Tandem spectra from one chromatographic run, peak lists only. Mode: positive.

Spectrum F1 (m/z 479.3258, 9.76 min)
98.984: 468 / 116.996: 88 / 124.936: 88 / 142.949: 73 / 190.901: 85 / 227.191: 125 /
253.124: 52 / 283.172: 58 / 301.263: 76 / 331.109: 85 / 403.291: 82 / 422.223: 91 /
459.278: 94 / 476.402: 58 / 476.430: 61 / 477.324: 213 / 479.322: 1000

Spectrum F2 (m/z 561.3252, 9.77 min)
99.115: 68 / 124.088: 320 / 158.076: 78 / 183.068: 73 / 226.945: 68 / 240.148: 65 /
253.140: 62 / 264.246: 90 / 282.277: 78 / 343.061: 78 / 425.946: 68 / 501.122: 73 /
515.321: 85 / 558.371: 137 / 559.381: 1000 / 559.514: 205 / 559.652: 73 / 561.326: 855

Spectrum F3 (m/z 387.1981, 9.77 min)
99.079: 53 / 223.063: 35 / 225.023: 33 / 283.146: 44 / 291.203: 61 / 295.189: 37 /
299.196: 37 / 326.999: 42 / 341.191: 228 / 342.185: 39 / 371.191: 48 / 385.252: 228 /
387.197: 1000

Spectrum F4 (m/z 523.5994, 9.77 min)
87.049: 86 / 109.022: 46 / 133.084: 46 / 190.898: 107 / 257.244: 51 / 265.150: 55 /
268.298: 55 / 270.309: 49 / 271.313: 44 / 285.179: 59 / 409.421: 44 / 478.215: 44 /
479.315: 219 / 504.985: 42 / 508.512: 46 / 509.407: 53 / 520.969: 48 / 523.599: 1000

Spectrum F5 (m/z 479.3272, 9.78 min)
82.943: 154 / 97.095: 57 / 98.982: 439 / 116.996: 77 / 166.090: 65 / 177.119: 72 /
226.249: 87 / 267.146: 89 / 267.181: 67 / 280.149: 72 / 312.142: 52 / 364.175: 65 /
375.320: 65 / 382.329: 60 / 435.357: 109 / 465.433: 62 / 477.131: 57 / 479.323: 1000

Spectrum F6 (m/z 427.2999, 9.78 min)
90.975: 77 / 147.043: 83 / 163.115: 98 / 165.088: 107 / 167.077: 56 / 191.096: 50 /
233.165: 86 / 235.079: 65 / 260.953: 65 / 328.003: 65 / 403.981: 95 / 425.333: 83 /
427.303: 1000

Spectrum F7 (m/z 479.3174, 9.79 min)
85.064: 27 / 98.984: 276 / 133.074: 28 / 140.925: 27 / 228.211: 40 / 267.165: 54 /
311.139: 123 / 311.720: 68 / 318.847: 27 / 361.130: 41 / 421.263: 34 / 435.369: 110 /
436.351: 37 / 462.393: 49 / 465.370: 28 / 477.398: 30 / 477.495: 34 / 479.323: 1000

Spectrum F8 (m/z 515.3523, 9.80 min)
80.045: 65 / 223.090: 65 / 298.828: 42 / 302.285: 56 / 327.189: 84 / 333.129: 74 /
367.854: 81 / 373.172: 53 / 380.992: 116 / 445.185: 37 / 457.336: 44 / 479.335: 74 /
501.409: 40 / 513.319: 51 / 513.343: 86 / 513.419: 40 / 515.354: 1000

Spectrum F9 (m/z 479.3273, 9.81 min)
87.044: 38 / 89.058: 34 / 98.983: 716 / 116.992: 66 / 140.006: 38 / 184.110: 25 /
265.138: 30 / 267.168: 89 / 268.167: 40 / 311.143: 29 / 409.191: 27 / 435.363: 37 /
437.354: 38 / 440.013: 40 / 460.270: 34 / 476.992: 46 / 477.285: 29 / 479.326: 1000

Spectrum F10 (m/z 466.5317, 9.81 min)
85.098: 78 / 89.060: 71 / 127.119: 44 / 207.100: 74 / 228.233: 71 / 265.109: 37 /
407.236: 143 / 408.239: 62 / 421.350: 90 / 423.258: 41 / 444.983: 48 / 464.311: 80 /
464.372: 53 / 464.518: 48 / 466.534: 1000

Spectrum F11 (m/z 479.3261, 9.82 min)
98.984: 193 / 124.937: 28 / 168.209: 36 / 190.887: 34 / 256.266: 29 / 286.145: 29 /
300.081: 45 / 308.305: 36 / 311.135: 44 / 334.200: 26 / 415.000: 31 / 435.317: 28 /
436.363: 44 / 461.346: 33 / 465.370: 29 / 476.402: 30 / 477.280: 47 / 479.324: 1000

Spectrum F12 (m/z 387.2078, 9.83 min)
151.150: 135 / 283.144: 264 / 291.087: 161 / 322.286: 129 / 330.125: 116 / 339.350: 123 /
341.186: 200 / 384.448: 129 / 385.143: 135 / 385.256: 1000

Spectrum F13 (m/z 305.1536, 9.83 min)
80.948: 79 / 113.056: 77 / 303.074: 43 / 303.198: 55 / 305.156: 1000

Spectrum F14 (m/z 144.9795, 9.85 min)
121.965: 1000 / 123.962: 29 / 131.959: 326 / 144.981: 384

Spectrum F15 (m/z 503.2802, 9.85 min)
184.980: 48 / 190.898: 56 / 268.994: 42 / 310.023: 46 / 324.331: 42 / 334.890: 50 /
337.884: 42 / 366.058: 52 / 399.230: 46 / 411.263: 44 / 455.238: 44 / 457.266: 141 /
483.350: 85 / 500.399: 69 / 501.276: 54 / 501.297: 79 / 501.331: 177 / 503.279: 1000

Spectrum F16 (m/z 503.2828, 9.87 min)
123.114: 69 / 151.150: 83 / 166.027: 129 / 169.083: 60 / 249.057: 103 / 259.205: 66 /
305.043: 83 / 333.123: 63 / 337.122: 86 / 392.685: 77 / 457.234: 97 / 457.278: 209 /
459.333: 77 / 485.714: 94 / 501.275: 60 / 501.322: 86 / 501.358: 131 / 503.283: 1000

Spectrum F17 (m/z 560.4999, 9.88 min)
97.099: 145 / 141.941: 183 / 181.195: 199 / 189.885: 226 / 223.169: 145 / 227.173: 183 /
227.912: 172 / 244.163: 156 / 247.035: 204 / 264.206: 161 / 439.288: 167 / 479.339: 226 /
513.717: 145 / 515.314: 226 / 557.364: 210 / 558.361: 188 / 558.420: 145 / 560.498: 1000

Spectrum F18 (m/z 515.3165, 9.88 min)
80.946: 600 / 87.045: 673 / 125.058: 491 / 133.085: 455 / 139.944: 327 / 169.082: 546 /
223.094: 400 / 345.169: 327 / 445.397: 528 / 470.323: 364 / 478.361: 455 / 486.075: 528 /
506.581: 564 / 512.364: 327 / 512.425: 618 / 513.338: 873 / 513.393: 1000

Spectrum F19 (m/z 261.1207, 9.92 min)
164.141: 744 / 189.091: 1000 / 259.117: 538

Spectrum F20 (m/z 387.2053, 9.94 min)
243.124: 53 / 297.068: 46 / 303.077: 42 / 335.681: 62 / 341.193: 46 / 342.194: 42 /
371.224: 106 / 384.175: 51 / 385.259: 475 / 387.200: 1000

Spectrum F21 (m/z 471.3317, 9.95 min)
96.922: 52 / 148.120: 72 / 162.906: 59 / 171.137: 89 / 198.858: 52 / 244.083: 52 /
277.214: 40 / 339.205: 91 / 424.879: 40 / 469.322: 84 / 471.326: 1000

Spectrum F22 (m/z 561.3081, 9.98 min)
124.934: 64 / 183.078: 97 / 262.255: 108 / 264.267: 225 / 290.891: 94 / 352.217: 78 /
370.222: 62 / 373.998: 83 / 457.272: 94 / 478.419: 74 / 479.327: 67 / 495.289: 67 /
515.306: 200 / 546.515: 177 / 558.343: 67 / 559.299: 64 / 559.379: 1000 / 559.523: 306

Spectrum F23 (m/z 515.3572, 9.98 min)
85.100: 38 / 190.879: 38 / 216.914: 40 / 238.258: 78 / 256.819: 73 / 272.163: 54 /
283.262: 58 / 311.228: 42 / 344.938: 47 / 354.985: 38 / 364.802: 111 / 381.806: 49 /
405.809: 49 / 473.003: 34 / 476.940: 54 / 512.500: 60 / 513.337: 91 / 515.353: 1000

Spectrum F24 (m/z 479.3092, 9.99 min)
98.985: 1000 / 99.080: 268 / 124.937: 347 / 149.100: 220 / 158.963: 197 / 182.890: 189 /
190.899: 173 / 213.136: 189 / 225.043: 173 / 243.934: 283 / 303.128: 244 / 311.128: 339 /
312.142: 244 / 351.176: 205 / 384.780: 205 / 419.042: 228 / 435.381: 299 / 477.363: 173

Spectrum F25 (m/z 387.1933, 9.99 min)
107.962: 206 / 192.075: 178 / 192.998: 159 / 218.141: 336 / 219.059: 224 / 269.038: 271 /
341.209: 477 / 383.710: 252 / 385.252: 1000 / 385.286: 355

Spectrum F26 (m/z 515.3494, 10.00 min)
82.943: 38 / 176.014: 30 / 197.033: 69 / 223.095: 51 / 282.083: 26 / 287.155: 51 /
303.282: 58 / 333.176: 49 / 378.289: 36 / 401.344: 48 / 427.261: 76 / 468.302: 26 /
494.306: 35 / 497.384: 53 / 509.981: 48 / 513.380: 33 / 515.352: 1000

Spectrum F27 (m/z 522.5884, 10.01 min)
190.899: 22 / 203.114: 22 / 209.077: 24 / 264.271: 62 / 268.259: 30 / 282.278: 27 /
311.147: 30 / 357.204: 25 / 403.234: 25 / 410.018: 21 / 415.244: 22 / 479.028: 20 /
479.329: 37 / 480.324: 47 / 483.012: 33 / 520.517: 39 / 520.585: 43 / 522.596: 1000

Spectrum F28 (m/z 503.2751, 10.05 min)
82.946: 250 / 107.965: 312 / 145.100: 268 / 176.124: 223 / 190.902: 312 / 217.080: 223 /
258.996: 223 / 288.856: 259 / 353.227: 187 / 367.148: 179 / 433.068: 259 / 450.970: 241 /
457.273: 1000 / 458.014: 259 / 458.276: 670 / 487.318: 196 / 488.308: 277 / 501.339: 295

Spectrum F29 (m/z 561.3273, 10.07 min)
157.161: 83 / 282.281: 69 / 399.232: 55 / 426.724: 48 / 433.990: 48 / 468.161: 62 /
479.311: 81 / 483.017: 71 / 495.307: 60 / 515.321: 138 / 536.352: 60 / 547.519: 51 /
558.356: 50 / 559.125: 85 / 559.329: 81 / 559.379: 598 / 559.511: 280 / 561.330: 1000

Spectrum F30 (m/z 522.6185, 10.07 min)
124.917: 284 / 124.937: 395 / 190.903: 1000 / 208.901: 321 / 282.271: 395 / 283.283: 420 /
311.132: 272 / 330.835: 284 / 355.247: 284 / 371.928: 358 / 382.914: 296 / 403.270: 420 /
450.462: 790 / 479.322: 877 / 480.328: 617 / 481.313: 346 / 503.305: 321 / 520.228: 383

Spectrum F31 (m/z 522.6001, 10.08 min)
89.059: 32 / 96.920: 27 / 115.964: 22 / 172.981: 21 / 190.907: 45 / 217.137: 29 /
226.956: 19 / 285.170: 27 / 330.855: 21 / 337.162: 28 / 349.133: 21 / 460.994: 20 /
466.535: 21 / 479.320: 222 / 480.328: 34 / 519.803: 34 / 520.255: 21 / 522.598: 1000

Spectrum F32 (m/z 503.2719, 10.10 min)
208.879: 699 / 217.104: 254 / 353.230: 556 / 356.864: 381 / 400.253: 540 / 457.189: 365 /
457.268: 270 / 501.189: 349 / 501.299: 841 / 501.332: 1000

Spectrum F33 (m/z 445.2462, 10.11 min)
99.080: 53 / 165.054: 78 / 219.022: 68 / 307.295: 40 / 341.187: 42 / 371.236: 32 /
375.037: 40 / 385.282: 38 / 387.236: 42 / 399.241: 167 / 401.155: 61 / 443.125: 61 /
443.197: 51 / 443.291: 143 / 443.335: 257 / 445.242: 1000

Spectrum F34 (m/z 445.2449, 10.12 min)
140.064: 47 / 171.160: 49 / 203.096: 44 / 208.103: 54 / 226.975: 67 / 245.080: 60 /
279.140: 40 / 287.139: 36 / 320.770: 96 / 327.137: 71 / 328.130: 44 / 332.938: 47 /
387.199: 38 / 399.223: 65 / 443.201: 54 / 443.298: 267 / 443.331: 211 / 445.239: 1000

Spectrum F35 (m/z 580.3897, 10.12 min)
87.048: 49 / 104.015: 57 / 146.017: 44 / 201.169: 44 / 207.066: 46 / 245.939: 40 /
247.130: 60 / 253.074: 45 / 283.248: 40 / 284.089: 57 / 322.149: 40 / 404.327: 40 /
432.247: 39 / 473.192: 43 / 562.381: 299 / 563.385: 93 / 564.404: 41 / 580.395: 1000

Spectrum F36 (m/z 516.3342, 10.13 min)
125.058: 658 / 137.052: 561 / 158.962: 610 / 162.994: 488 / 225.036: 683 / 256.262: 610 /
257.128: 1000 / 323.152: 561 / 331.139: 439 / 339.725: 658 / 344.991: 1000 / 365.886: 585 /
383.018: 634 / 479.055: 756 / 479.323: 805 / 499.295: 634 / 513.289: 585 / 513.369: 610

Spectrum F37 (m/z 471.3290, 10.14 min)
133.989: 59 / 213.049: 63 / 221.144: 73 / 354.160: 77 / 365.124: 47 / 383.112: 40 /
401.002: 68 / 423.341: 63 / 450.845: 40 / 468.263: 42 / 468.551: 45 / 469.284: 45 /
469.353: 59 / 469.377: 54 / 471.326: 1000

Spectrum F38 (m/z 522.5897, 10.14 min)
124.933: 29 / 137.134: 20 / 218.904: 19 / 223.057: 25 / 225.035: 18 / 265.273: 21 /
269.297: 18 / 284.297: 26 / 317.017: 21 / 409.202: 24 / 465.045: 28 / 479.324: 88 /
482.317: 20 / 482.978: 23 / 498.357: 21 / 519.259: 21 / 520.587: 22 / 522.594: 1000

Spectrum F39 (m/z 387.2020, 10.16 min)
80.948: 47 / 87.040: 45 / 122.981: 49 / 162.985: 72 / 190.907: 45 / 216.926: 53 /
271.064: 43 / 278.914: 36 / 283.136: 55 / 301.991: 43 / 340.345: 42 / 341.188: 126 /
384.198: 40 / 385.248: 219 / 387.199: 1000

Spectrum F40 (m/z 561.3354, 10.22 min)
203.178: 46 / 258.993: 49 / 263.257: 46 / 282.294: 64 / 311.141: 43 / 349.695: 46 /
366.971: 52 / 373.254: 53 / 411.016: 43 / 458.276: 43 / 469.325: 102 / 515.322: 93 /
539.787: 44 / 543.533: 44 / 546.668: 46 / 559.378: 1000 / 559.466: 78 / 559.513: 203

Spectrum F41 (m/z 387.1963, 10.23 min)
119.080: 30 / 123.037: 33 / 158.970: 63 / 179.149: 51 / 230.987: 39 / 339.210: 33 /
341.191: 164 / 360.191: 49 / 371.227: 56 / 372.234: 28 / 385.165: 39 / 385.219: 67 /
385.252: 317 / 385.295: 93 / 387.200: 1000

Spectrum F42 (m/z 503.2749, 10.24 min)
87.041: 92 / 107.970: 125 / 238.021: 86 / 277.904: 62 / 299.139: 77 / 311.293: 62 /
369.302: 83 / 386.261: 71 / 399.230: 113 / 423.036: 110 / 426.386: 62 / 427.138: 59 /
457.228: 83 / 486.403: 56 / 500.337: 74 / 500.460: 95 / 501.338: 113 / 503.278: 1000

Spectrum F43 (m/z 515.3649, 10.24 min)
80.943: 735 / 133.103: 571 / 190.901: 449 / 218.915: 469 / 276.802: 673 / 282.197: 388 /
323.106: 469 / 357.183: 551 / 397.975: 347 / 415.048: 347 / 469.311: 1000 / 470.310: 408 /
477.994: 408 / 512.857: 367 / 512.914: 408 / 513.268: 429 / 513.344: 388 / 513.389: 490

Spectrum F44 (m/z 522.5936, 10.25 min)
81.029: 18 / 122.933: 13 / 190.896: 16 / 208.905: 14 / 208.969: 24 / 216.918: 13 /
267.154: 15 / 268.913: 22 / 270.315: 15 / 321.043: 14 / 345.201: 31 / 355.188: 18 /
461.284: 13 / 479.327: 116 / 480.282: 22 / 481.321: 13 / 497.578: 22 / 522.597: 1000

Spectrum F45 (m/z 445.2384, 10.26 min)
89.064: 36 / 107.964: 59 / 119.089: 32 / 188.067: 58 / 212.923: 59 / 216.920: 26 /
247.109: 41 / 255.016: 27 / 309.979: 52 / 336.985: 48 / 341.196: 30 / 399.189: 32 /
399.228: 186 / 404.967: 26 / 443.301: 220 / 443.337: 185 / 445.240: 1000

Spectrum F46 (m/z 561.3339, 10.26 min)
98.980: 64 / 132.101: 56 / 149.133: 58 / 190.964: 60 / 215.029: 48 / 226.944: 50 /
250.256: 46 / 322.970: 48 / 350.070: 54 / 395.231: 46 / 445.938: 46 / 503.297: 62 /
515.320: 176 / 516.319: 108 / 558.366: 48 / 559.384: 1000 / 559.449: 64 / 559.512: 385

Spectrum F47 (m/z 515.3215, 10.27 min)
124.116: 548 / 190.891: 742 / 205.111: 645 / 225.944: 903 / 233.077: 936 / 321.161: 806 /
325.164: 548 / 333.206: 581 / 345.201: 968 / 469.312: 1000 / 470.320: 581 / 472.979: 1000 /
511.059: 516 / 512.285: 742 / 512.355: 806 / 512.468: 613 / 512.502: 548 / 512.902: 677

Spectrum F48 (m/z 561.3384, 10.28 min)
97.062: 43 / 138.124: 53 / 184.065: 45 / 190.902: 55 / 282.277: 137 / 299.315: 81 /
310.315: 88 / 353.107: 49 / 389.087: 71 / 457.276: 79 / 479.321: 58 / 514.394: 47 /
515.132: 45 / 515.323: 162 / 552.224: 49 / 559.381: 1000 / 559.460: 62 / 559.518: 476

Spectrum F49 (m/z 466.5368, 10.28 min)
79.052: 74 / 105.069: 63 / 113.126: 85 / 191.906: 53 / 195.137: 93 / 199.191: 53 /
231.062: 82 / 242.286: 50 / 332.964: 58 / 421.358: 56 / 422.366: 82 / 431.232: 42 /
462.829: 85 / 465.015: 50 / 466.539: 1000

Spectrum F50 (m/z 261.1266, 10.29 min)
90.979: 54 / 124.091: 38 / 134.095: 48 / 196.965: 50 / 204.051: 36 / 210.884: 36 /
233.900: 38 / 259.130: 28 / 261.128: 1000

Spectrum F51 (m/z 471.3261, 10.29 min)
87.042: 121 / 135.001: 82 / 187.036: 116 / 252.978: 103 / 281.227: 67 / 289.111: 64 /
293.147: 80 / 301.011: 82 / 327.039: 98 / 353.263: 57 / 389.935: 62 / 412.047: 57 /
412.928: 59 / 468.380: 59 / 468.536: 116 / 468.570: 93 / 469.337: 70 / 471.326: 1000

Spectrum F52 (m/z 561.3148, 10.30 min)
103.036: 52 / 107.086: 78 / 112.120: 78 / 124.088: 52 / 153.163: 59 / 210.016: 54 /
225.181: 65 / 263.224: 89 / 282.287: 63 / 376.925: 78 / 515.319: 111 / 531.401: 72 /
543.344: 68 / 546.249: 74 / 559.383: 1000 / 559.448: 59 / 559.510: 399 / 561.320: 638

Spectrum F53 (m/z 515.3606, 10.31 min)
90.976: 49 / 98.985: 40 / 306.281: 30 / 329.108: 30 / 339.406: 49 / 377.024: 28 /
391.942: 34 / 426.332: 35 / 444.959: 25 / 450.689: 31 / 451.971: 27 / 469.314: 34 /
470.313: 45 / 473.260: 38 / 479.308: 31 / 512.303: 48 / 512.496: 47 / 515.353: 1000

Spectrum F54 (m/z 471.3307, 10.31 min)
87.044: 58 / 115.963: 41 / 227.127: 52 / 263.206: 52 / 275.249: 37 / 315.186: 32 /
390.789: 50 / 423.336: 35 / 425.286: 45 / 427.300: 30 / 442.947: 67 / 453.784: 39 /
468.350: 37 / 471.329: 1000

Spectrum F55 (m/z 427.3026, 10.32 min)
81.027: 117 / 133.094: 221 / 158.967: 78 / 171.137: 67 / 190.895: 67 / 200.910: 53 /
210.113: 87 / 226.942: 59 / 243.009: 95 / 257.931: 98 / 265.002: 92 / 282.288: 95 /
306.978: 81 / 362.937: 56 / 389.264: 47 / 404.995: 50 / 425.243: 67 / 427.305: 1000

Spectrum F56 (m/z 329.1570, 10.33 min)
90.973: 72 / 147.004: 66 / 158.964: 59 / 237.912: 61 / 283.145: 43 / 283.171: 61 /
286.323: 41 / 286.968: 69 / 306.977: 120 / 327.206: 64 / 327.378: 177 / 329.156: 1000

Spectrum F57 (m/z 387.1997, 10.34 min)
87.043: 88 / 181.945: 74 / 249.922: 100 / 274.047: 51 / 283.141: 57 / 341.190: 293 /
342.190: 68 / 353.122: 105 / 385.209: 100 / 385.256: 174 / 385.291: 108 / 385.352: 57 /
387.198: 1000

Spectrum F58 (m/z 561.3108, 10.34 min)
83.083: 62 / 99.117: 72 / 119.083: 54 / 125.129: 50 / 137.094: 64 / 216.149: 68 /
228.070: 78 / 281.250: 38 / 282.284: 98 / 333.014: 44 / 381.131: 44 / 479.309: 44 /
503.346: 54 / 518.977: 64 / 558.365: 86 / 559.283: 58 / 559.388: 1000 / 559.522: 581

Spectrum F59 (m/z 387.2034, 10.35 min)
90.976: 56 / 133.082: 48 / 150.997: 50 / 185.008: 54 / 283.141: 50 / 316.980: 34 /
341.167: 92 / 343.226: 62 / 371.216: 42 / 385.251: 281 / 385.286: 204 / 387.198: 1000

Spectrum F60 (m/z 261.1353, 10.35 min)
116.970: 741 / 124.968: 1000 / 164.107: 1000 / 207.105: 963 / 244.141: 815 / 259.128: 815

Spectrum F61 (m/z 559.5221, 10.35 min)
87.042: 324 / 90.974: 88 / 140.043: 79 / 177.107: 164 / 211.994: 94 / 226.946: 151 /
289.130: 94 / 290.181: 75 / 305.032: 79 / 311.293: 79 / 353.230: 79 / 393.188: 79 /
401.213: 116 / 540.318: 91 / 556.289: 79 / 556.364: 107 / 557.391: 129 / 559.518: 1000

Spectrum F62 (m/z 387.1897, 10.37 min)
125.126: 173 / 204.986: 147 / 216.922: 140 / 221.137: 107 / 252.876: 120 / 318.210: 113 /
341.193: 373 / 342.189: 200 / 371.147: 213 / 385.213: 113 / 385.256: 1000

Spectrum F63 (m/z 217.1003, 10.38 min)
133.929: 294 / 192.970: 75 / 217.102: 1000

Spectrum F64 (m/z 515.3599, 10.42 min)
90.976: 757 / 101.059: 649 / 146.939: 433 / 158.965: 649 / 242.936: 892 / 281.129: 595 /
339.180: 595 / 343.856: 487 / 347.135: 487 / 347.983: 757 / 357.221: 487 / 449.970: 649 /
457.265: 459 / 469.322: 730 / 473.263: 487 / 496.412: 595 / 512.387: 811 / 513.401: 1000

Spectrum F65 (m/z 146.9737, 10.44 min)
123.963: 1000 / 133.956: 137

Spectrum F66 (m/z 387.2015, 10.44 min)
80.948: 37 / 90.976: 32 / 133.089: 75 / 162.994: 28 / 220.959: 38 / 318.996: 71 /
339.217: 42 / 341.203: 58 / 345.248: 32 / 350.977: 38 / 361.217: 55 / 371.233: 70 /
385.179: 48 / 385.256: 66 / 387.198: 1000

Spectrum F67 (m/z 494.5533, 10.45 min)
101.075: 750 / 133.100: 604 / 134.009: 479 / 145.029: 604 / 162.997: 542 / 172.022: 666 /
190.874: 1000 / 197.884: 583 / 225.048: 437 / 270.313: 417 / 336.804: 437 / 379.806: 417 /
435.370: 562 / 455.195: 625 / 475.290: 500 / 489.810: 437 / 492.381: 500 / 492.455: 458

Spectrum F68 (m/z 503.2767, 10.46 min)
121.028: 47 / 134.999: 54 / 151.092: 47 / 170.959: 63 / 174.947: 50 / 299.125: 32 /
303.154: 57 / 411.269: 30 / 457.274: 95 / 459.271: 45 / 460.995: 65 / 500.333: 54 /
500.374: 41 / 500.993: 77 / 501.290: 34 / 501.351: 32 / 501.433: 48 / 503.280: 1000

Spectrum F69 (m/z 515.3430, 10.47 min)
89.059: 574 / 180.110: 404 / 216.918: 426 / 252.032: 553 / 275.135: 574 / 282.283: 490 /
313.157: 574 / 355.208: 426 / 369.229: 362 / 377.182: 553 / 383.001: 426 / 469.313: 447 /
470.983: 490 / 478.133: 383 / 487.332: 490 / 512.408: 447 / 513.347: 830 / 513.386: 1000

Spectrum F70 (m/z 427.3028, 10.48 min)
85.091: 48 / 90.978: 42 / 133.087: 32 / 158.961: 45 / 190.959: 39 / 218.918: 40 /
226.950: 29 / 239.230: 31 / 261.146: 37 / 360.974: 36 / 367.713: 43 / 380.297: 34 /
384.972: 53 / 386.979: 46 / 396.258: 39 / 403.020: 56 / 425.354: 49 / 427.304: 1000

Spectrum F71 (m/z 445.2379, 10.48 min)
110.018: 57 / 186.037: 45 / 257.007: 61 / 285.125: 59 / 316.980: 54 / 341.193: 66 /
353.182: 71 / 357.186: 45 / 383.070: 80 / 389.712: 54 / 399.227: 104 / 443.011: 73 /
443.267: 97 / 443.326: 270 / 445.238: 1000

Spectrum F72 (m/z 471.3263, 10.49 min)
133.101: 842 / 162.997: 763 / 203.123: 553 / 336.825: 579 / 381.050: 816 / 401.031: 684 /
425.985: 1000 / 428.979: 684 / 449.019: 842 / 450.452: 500 / 450.984: 500 / 460.311: 763 /
468.382: 553 / 469.250: 527 / 469.362: 474 / 469.764: 842

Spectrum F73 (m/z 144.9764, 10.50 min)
79.106: 35 / 119.969: 27 / 121.965: 1000 / 131.960: 192

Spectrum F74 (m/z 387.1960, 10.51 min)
168.076: 116 / 216.919: 79 / 252.966: 49 / 260.138: 59 / 283.150: 43 / 329.151: 39 /
340.939: 43 / 341.195: 85 / 342.189: 47 / 366.876: 47 / 385.173: 49 / 385.258: 353 /
387.199: 1000

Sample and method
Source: Homo sapiens
Instrument: maXis impact HD
Preparation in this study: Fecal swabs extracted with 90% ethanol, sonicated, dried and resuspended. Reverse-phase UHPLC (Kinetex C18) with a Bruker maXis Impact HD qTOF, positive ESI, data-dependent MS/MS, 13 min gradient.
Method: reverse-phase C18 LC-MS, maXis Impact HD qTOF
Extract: 90% ethanol-water
Material: stool (fecal swab)
Project: American Gut Phase 1 - Metabolomics
Tags: human, stool, fecal, metabolome
Repository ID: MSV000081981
